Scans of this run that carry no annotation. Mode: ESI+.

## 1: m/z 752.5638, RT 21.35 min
363.2832:0.325 364.2741:0.275 389.3756:0.143 390.2906:1.000 611.5477:0.698 693.4086:0.040 709.6154:0.026 734.5563:0.197

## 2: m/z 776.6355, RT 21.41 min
184.0705:1.000 185.0767:0.237 186.0694:0.072 385.3824:0.059 392.3619:0.187 652.6296:0.047 731.9702:0.020 732.6493:0.046 733.6475:0.097 758.7485:0.041

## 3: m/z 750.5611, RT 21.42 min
146.9817:0.022 164.0081:0.020 184.0737:1.000 184.0973:0.023 185.0774:0.256 186.0783:0.104

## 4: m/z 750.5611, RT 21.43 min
184.0666:1.000 185.0791:0.237 186.1045:0.130 359.4004:0.047 364.3694:0.153 387.4521:0.060 390.4329:0.124 392.2683:0.095 462.4814:0.049 587.1799:0.044 587.8658:0.025 603.6473:0.048 609.6020:0.058 625.6746:0.054 626.6598:0.214 652.5921:0.052 663.5574:0.163 691.8392:0.033 706.5851:0.033 707.6823:0.209 718.5871:0.029 721.6798:0.095

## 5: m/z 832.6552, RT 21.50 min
184.0368:0.109 462.3115:0.040 633.6571:0.051 647.6595:0.136 648.6572:0.032 649.7598:0.043 691.5569:0.146 745.3890:0.032 766.6253:0.112 768.1095:0.025 772.5328:0.200 773.5835:0.349 774.5735:1.000 789.5541:0.030 796.6595:0.040 815.6213:0.023 832.6475:0.025

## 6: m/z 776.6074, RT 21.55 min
184.0336:1.000 185.0179:0.225 186.0359:0.068 385.2736:0.069 392.2978:0.133 732.6570:0.047 733.5640:0.037 758.6608:0.023

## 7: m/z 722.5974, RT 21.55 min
184.0737:1.000 185.0772:0.257 186.0780:0.102 722.5985:0.045

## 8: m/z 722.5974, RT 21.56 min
183.9899:1.000 185.0282:0.296 186.0137:0.109

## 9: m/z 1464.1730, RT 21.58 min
720.6396:1.000 721.3454:0.026 734.6550:0.125 743.7576:0.053 744.6698:0.618 758.6277:0.123 903.7937:0.044 927.6940:0.087 1405.3384:0.041

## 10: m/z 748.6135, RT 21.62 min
184.0917:1.000 185.0543:0.230 186.0762:0.090 386.2166:0.034 483.3365:0.025 607.5997:0.068 625.5652:0.030 704.7628:0.035 705.6003:0.578

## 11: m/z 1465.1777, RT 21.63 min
720.6412:1.000 721.6943:0.163 722.6815:0.066 734.7098:0.141 744.7406:0.075 745.7985:0.159 746.6777:0.971 759.8176:0.034 760.6997:0.148 903.7152:0.067 928.7709:0.037 929.7239:0.087 1407.1654:0.084

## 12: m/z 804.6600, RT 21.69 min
184.1996:0.086 186.1217:0.087 385.4755:0.119 386.3878:0.203 387.3330:0.183 418.2915:0.688 419.4381:0.862 420.4645:0.461 464.4594:0.189 465.5150:0.097 490.4415:0.095 605.7650:0.265 619.7236:0.320 663.6106:1.000 664.5640:0.124 681.5431:0.099 742.6299:0.059 745.5725:0.796 746.6319:0.428 761.4634:0.719 786.7078:0.353 787.7261:0.057

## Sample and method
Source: Homo sapiens
Mass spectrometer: LTQ Orbitrap Velos
Study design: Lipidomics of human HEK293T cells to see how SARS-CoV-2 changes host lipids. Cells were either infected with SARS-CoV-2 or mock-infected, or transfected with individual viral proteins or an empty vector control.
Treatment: viral protein NSP4 plasmid
Time: 48 h
Material: cells
Strain: HEK293T
Study: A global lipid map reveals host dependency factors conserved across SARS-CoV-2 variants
